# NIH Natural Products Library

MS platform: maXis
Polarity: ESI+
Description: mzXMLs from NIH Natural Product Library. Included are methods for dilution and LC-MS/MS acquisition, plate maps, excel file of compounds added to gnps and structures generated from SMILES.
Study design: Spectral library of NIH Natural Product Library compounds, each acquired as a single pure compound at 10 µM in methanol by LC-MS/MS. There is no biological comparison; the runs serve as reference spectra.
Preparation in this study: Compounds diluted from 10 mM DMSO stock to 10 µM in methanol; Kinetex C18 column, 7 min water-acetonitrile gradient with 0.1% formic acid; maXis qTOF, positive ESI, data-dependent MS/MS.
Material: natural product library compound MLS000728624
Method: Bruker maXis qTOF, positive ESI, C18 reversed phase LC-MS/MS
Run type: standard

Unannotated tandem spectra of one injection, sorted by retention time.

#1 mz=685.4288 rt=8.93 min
strong (>30%): 685.4390
medium (5-30%): 158.9644 161.0222 163.0820 175.0990 210.1030 228.1264 243.1125 311.2944 376.0259 411.1913 641.5547 680.2781 681.7427

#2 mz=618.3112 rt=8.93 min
strong (>30%): 191.1448 237.1065 240.9606 299.0206 315.0615 317.0536 333.0689 335.0667 521.2272 523.2245 577.3156 616.1542
medium (5-30%): 316.0601 579.3309

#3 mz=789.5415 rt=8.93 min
strong (>30%): 226.9526 227.9611 243.9422 249.1135 279.0871 297.0960 301.2115 453.9381 721.5040 786.5635 787.5361 789.5349
medium (5-30%): 188.0832 786.4811

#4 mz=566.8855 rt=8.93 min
strong (>30%): 158.9650 226.9538 312.3241 316.1415 450.2649 563.3850 564.3767
medium (5-30%): 129.9838 140.8745 228.1083 443.3361 493.2221 511.4299 532.3530

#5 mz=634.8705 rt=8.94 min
strong (>30%): 158.9661 172.0442 226.9517 235.0958 248.1281 255.2386 310.3130 311.2417
medium (5-30%): 215.1293 234.0228 248.1783 283.2589 312.2889 515.3668

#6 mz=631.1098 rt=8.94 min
strong (>30%): 157.8082 158.9662 168.9491 174.9489 226.9517 227.1324 242.9543 293.8819 301.1700 373.9255 495.3726 537.3793 628.9008 628.9589

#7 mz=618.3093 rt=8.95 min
strong (>30%): 240.9639 315.0585 333.0673 409.1465 521.2231 523.2303 577.3388 578.3300 579.3344
medium (5-30%): 168.9414 242.9581 317.0564 335.0612 522.2169

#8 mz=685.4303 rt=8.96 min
strong (>30%): 685.4362
medium (5-30%): 129.9839 155.0577 158.9693 172.1097 280.9866 311.9236 537.4214 557.9754 617.0374 624.3362 681.9306 682.4921 683.4284

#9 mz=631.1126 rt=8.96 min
strong (>30%): 226.9528 240.9571
medium (5-30%): 221.1585 224.9513 224.9782 311.3158 352.1500 465.3741 477.7345 564.3969 604.3971 627.4831 628.4107 628.9025

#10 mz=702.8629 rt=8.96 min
strong (>30%): 158.9641 226.9534
medium (5-30%): 199.9979 207.1165 265.1004 275.2016 283.2966 362.9227 434.2979 588.3630 591.3987 592.3913 681.9878 700.5256

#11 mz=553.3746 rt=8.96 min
strong (>30%): 550.6248 551.3605 551.4149 551.6350
medium (5-30%): 107.9725 159.1563 160.1094 200.9617 269.9475 298.3490 314.1833 369.2160 473.3423 496.3260

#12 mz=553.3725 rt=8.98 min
strong (>30%): 145.0508 206.1635 213.9457 265.9595 298.3506 313.1803 324.0929 335.0366 335.2188 408.0815 550.6296 551.3621 551.4233 551.6315

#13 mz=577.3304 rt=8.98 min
strong (>30%): 240.9618 409.1479
medium (5-30%): 168.9405 188.9401 222.9426 241.9592 242.9578 371.1612 410.0539 410.1532 411.1471 544.2756 575.4212 577.3322

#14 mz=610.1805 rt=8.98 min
strong (>30%): 147.0689 149.0484 239.0939 255.2368 267.0082 285.0170 299.0677 348.1497 355.0737 356.0708 400.9857 417.0245 418.9860 608.4233

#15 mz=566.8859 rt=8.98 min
strong (>30%): 134.9960 158.9660 226.9504 335.1350 369.2002 374.4067 403.2351 563.3674 564.3784 564.6516
medium (5-30%): 106.0248 184.8951 295.0089 565.2996

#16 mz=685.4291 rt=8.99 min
strong (>30%): 226.9532 685.4346
medium (5-30%): 147.0713 173.0769 274.1391 278.1376 362.9274 387.3171 427.2173 561.3411 648.8698 681.9442 683.4258 683.6459

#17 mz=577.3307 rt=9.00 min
strong (>30%): 240.9608
medium (5-30%): 168.9398 170.9320 184.8868 186.9519 188.9466 196.9385 222.9495 242.9573 409.1483 411.1459 412.1561 575.4122 577.3367

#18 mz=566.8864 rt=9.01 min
strong (>30%): 113.1092 158.9638 226.9507 563.3784 564.3765
medium (5-30%): 194.9632 213.0586 227.1953 227.9547 233.0950 255.1113 282.3091 481.2593 564.6796

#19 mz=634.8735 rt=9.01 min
strong (>30%): 158.9649 189.0971 226.9466 226.9703 242.9510 253.1156 310.3187 311.2988 421.6980 511.4296 520.2486 537.3845 591.4702 631.4343

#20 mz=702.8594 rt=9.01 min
strong (>30%): 158.9652 191.0315 226.9528 345.2109 349.2050 370.1434 405.1756 429.1032 447.3258 459.3030 498.8202 589.3747 591.3875 592.3951

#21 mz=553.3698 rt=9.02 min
strong (>30%): 298.3469 311.3051 313.1802 314.1852 550.6351 551.3548 551.3990 551.6269
medium (5-30%): 112.0510 199.0896 216.9167 235.1264 249.0697 299.3699

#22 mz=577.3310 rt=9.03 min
strong (>30%): 240.9622 242.9577 409.1465 411.1486 577.3304 577.3375
medium (5-30%): 168.9357 170.9444 186.9467 188.9483 222.9501 241.9678 410.1531 412.1364

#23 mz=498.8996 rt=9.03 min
strong (>30%): 158.9680 161.0576 289.9003 302.9585 472.2816
medium (5-30%): 159.9657 226.9436 268.3115 455.3217 469.2933 496.2459 496.7877 497.1996 497.2395

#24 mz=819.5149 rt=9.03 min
strong (>30%): 167.0890 199.0766 247.0972 262.1208 277.1141 305.0893 323.1136 324.1188 587.3616 756.5412 759.4761 759.5363 816.5669 817.5950

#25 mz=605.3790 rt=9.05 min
strong (>30%): 537.3963 538.3997
medium (5-30%): 283.2661 369.2092 453.0737 539.4016 540.4113 603.4058 603.4467
weak (<5%): 166.8139 167.8256 265.9694 404.1948 537.4740

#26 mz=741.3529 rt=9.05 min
strong (>30%): 158.9642 226.9518 537.3970 538.4072
medium (5-30%): 228.2706 362.9312 385.2517 398.2270 420.1628 503.3468 520.3124 669.4771 672.3537 737.4957

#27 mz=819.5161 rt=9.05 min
strong (>30%): 204.1167 213.0907 226.9453 259.1042 277.1140 289.1618 323.1119 400.2472 759.5013 760.5143 791.5539 816.5134 817.5381 817.5843

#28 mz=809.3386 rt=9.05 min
strong (>30%): 158.9625 226.9523 537.3990
medium (5-30%): 108.8988 148.1110 227.9539 298.1416 345.1593 538.2330 538.3951 539.3878 582.3384 753.5646 767.5884

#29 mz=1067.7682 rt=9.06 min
strong (>30%): 313.1851 537.3973 551.4085 552.3982 553.3768
medium (5-30%): 129.9860 251.1438 314.1848 417.0965 531.1733 538.3914 552.4335 554.3838 555.3859

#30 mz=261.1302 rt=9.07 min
strong (>30%): 103.0558 184.1947 221.0958 234.1178 244.1126 247.1229 248.1171 249.1416 257.0955

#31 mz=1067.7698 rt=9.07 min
strong (>30%): 313.1822 553.3779
medium (5-30%): 129.9859 216.9252 255.8683 537.3888 538.4023 551.1735 551.4104 552.4283 554.3720 555.3757 556.3836 959.7000

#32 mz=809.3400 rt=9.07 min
strong (>30%): 158.9646 226.9534 537.3910 538.4052
medium (5-30%): 159.9695 184.8814 226.9214 234.1810 255.1811 278.0345 333.1738 371.1516 539.3646 540.4113

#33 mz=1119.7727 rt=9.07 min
strong (>30%): 537.3969 538.3949
medium (5-30%): 539.3989 540.3958
weak (<5%): 129.9859 197.9705 264.9318 265.9682 320.8367 328.9802 411.2192 485.1748 537.7539 645.8310

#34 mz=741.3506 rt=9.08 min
strong (>30%): 158.9642 226.9518 537.3958
medium (5-30%): 123.0931 129.9859 201.1108 265.9560 313.2778 598.4509 680.3449 684.6449 708.4811 738.5064 739.4835

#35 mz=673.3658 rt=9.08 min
strong (>30%): 537.3962 538.4018 539.3894
medium (5-30%): 177.7981 240.9511 279.1141 365.7041 406.8719 454.4467 540.3881 541.4095 589.3712 669.9548 670.4881

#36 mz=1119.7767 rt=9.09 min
strong (>30%): 537.3982 538.3983
medium (5-30%): 539.3950
weak (<5%): 226.9481 523.7412 536.8465 539.4575 540.3970

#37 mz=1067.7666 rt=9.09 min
strong (>30%): 313.1813 553.3714 554.3741
medium (5-30%): 128.9331 128.9557 537.3865 538.3986 539.4089 548.3974 550.4874 551.4152 555.3612 555.4031 555.4558

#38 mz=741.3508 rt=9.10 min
strong (>30%): 129.9906 158.9655 226.9521 240.9575 537.3828 738.5040
medium (5-30%): 108.0986 121.1008 161.1485 184.1057 184.9817 200.9509 227.9611 231.0274

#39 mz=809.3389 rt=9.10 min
strong (>30%): 158.9626 226.9507 537.3989 538.3950 539.3979
medium (5-30%): 227.9430 292.1172 293.0295 293.1795 293.2156 297.1665 401.9453 446.3374 633.9351

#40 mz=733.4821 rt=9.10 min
strong (>30%): 733.4743
medium (5-30%): 161.0917 187.0828 205.0835 218.9174 219.0293 261.0797 435.7004 450.2269 519.3641 531.3381 561.3515 621.3800 730.4664

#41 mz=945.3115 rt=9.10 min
strong (>30%): 158.9640 226.9536
medium (5-30%): 128.9602 132.0569 158.9353 227.9617 281.0596 294.9419 362.9224 385.1776 495.2265 537.3896 880.6670 943.7055

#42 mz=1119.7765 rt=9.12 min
strong (>30%): 537.3958 538.3986
medium (5-30%): 539.3986
weak (<5%): 359.2099 535.2407 537.2681 537.3047 537.4976 538.2195 540.3943

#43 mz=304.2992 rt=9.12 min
strong (>30%): 170.9209 182.0885 203.1369 212.2385 304.2967
medium (5-30%): 218.9498 268.8887 290.1814 302.2798
weak (<5%): 116.1006

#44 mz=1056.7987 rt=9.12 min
strong (>30%): 537.3977 538.4003 539.3987
medium (5-30%): 540.4000
weak (<5%): 541.3984

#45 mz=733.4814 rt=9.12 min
strong (>30%): 733.4851
medium (5-30%): 158.9676 158.9721 177.0919 235.1041 262.0788 276.1232 279.0945 353.1571 561.3368 563.3501 621.3641 622.3925 673.4610

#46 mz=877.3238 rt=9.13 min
strong (>30%): 158.9642 226.9538
medium (5-30%): 100.0933 123.0425 159.9625 208.8096 227.9537 305.9623 362.9246 365.1253 365.1704 537.3906 761.5735 874.1055

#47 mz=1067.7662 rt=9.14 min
strong (>30%): 553.3716 554.3782
medium (5-30%): 226.9495 313.1801 537.3934 538.3970 551.4131 552.3995 555.3768 556.3702
weak (<5%): 339.6536 456.8304 557.3938 595.8690

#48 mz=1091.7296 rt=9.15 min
strong (>30%): 409.1454 577.3355 578.3365 579.3340
medium (5-30%): 240.9585 242.9610 410.1501 411.1502 580.3343 581.3286
weak (<5%): 241.9637 324.6522 412.1475 575.4269

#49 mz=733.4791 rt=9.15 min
strong (>30%): 117.0763 161.1055 185.1198 198.0631 205.0847 217.0835 279.0887 506.3566 561.3361 580.2800 673.4656 674.4481 698.5995 730.5087

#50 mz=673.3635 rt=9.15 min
strong (>30%): 537.3979 538.3940
medium (5-30%): 106.9573 156.0604 177.1195 396.4300 538.1086 539.3942 540.4072 552.7639 669.3486 670.4427 671.4717 671.5181

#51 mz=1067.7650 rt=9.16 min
strong (>30%): 553.3745
medium (5-30%): 313.1811 314.1882 537.4045 551.4058 554.3729 555.3690 556.3655
weak (<5%): 226.9499 382.3894 467.4448 539.3982 554.4611 554.6788

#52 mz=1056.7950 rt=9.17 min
strong (>30%): 537.3964 538.3998 539.3979
medium (5-30%): 540.3998
weak (<5%): 541.3970

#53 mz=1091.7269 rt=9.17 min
strong (>30%): 577.3335 579.3310
medium (5-30%): 158.9599 240.9601 242.9560 409.1491 410.1499 411.1451 538.4108 578.3387 580.3371 581.3283
weak (<5%): 241.9666 352.0446

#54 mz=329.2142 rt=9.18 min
strong (>30%): 102.9124 135.0329 136.9336 146.9433 160.9740 162.9378 175.0224 180.9442 188.9903 202.9751 204.9762 216.9809 232.9901 240.2720

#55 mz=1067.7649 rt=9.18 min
strong (>30%): 553.3741 554.3763
medium (5-30%): 313.1823 314.1796 537.3929 552.4144 555.3739 556.3735
weak (<5%): 315.1717 442.8580 538.3924 539.4095 551.4189 554.2894

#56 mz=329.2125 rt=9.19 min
strong (>30%): 118.9268 128.0666 130.9794 134.9409 144.9332 162.9428 180.9489 182.9429 193.9418 208.9791 222.9820 240.2734 275.0623 285.1347

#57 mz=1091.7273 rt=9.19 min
strong (>30%): 409.1460 577.3327 578.3411 579.3337
medium (5-30%): 226.9478 240.9640 242.9552 306.8923 410.1495 411.1473 580.3367 581.3325
weak (<5%): 260.8910 575.2705

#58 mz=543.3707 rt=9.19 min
strong (>30%): 117.9327 118.9485 133.0880 134.9439 164.9322 180.9451 181.0344 208.9791 220.9774 318.1827 330.1182 331.1253 509.1589 540.4089

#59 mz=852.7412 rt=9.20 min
strong (>30%): 115.0251 143.0151 147.0205 161.0263 226.9567 256.2473 303.3115 324.1499 329.2133 337.1089 339.3561 378.8288 539.3922 726.8054

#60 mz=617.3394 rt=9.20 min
strong (>30%): 240.9592 242.9602 409.1471 577.3300
medium (5-30%): 162.9388 168.9381 170.9341 216.9843 222.9485 233.0128 329.1059 411.1429 578.3425 579.3343
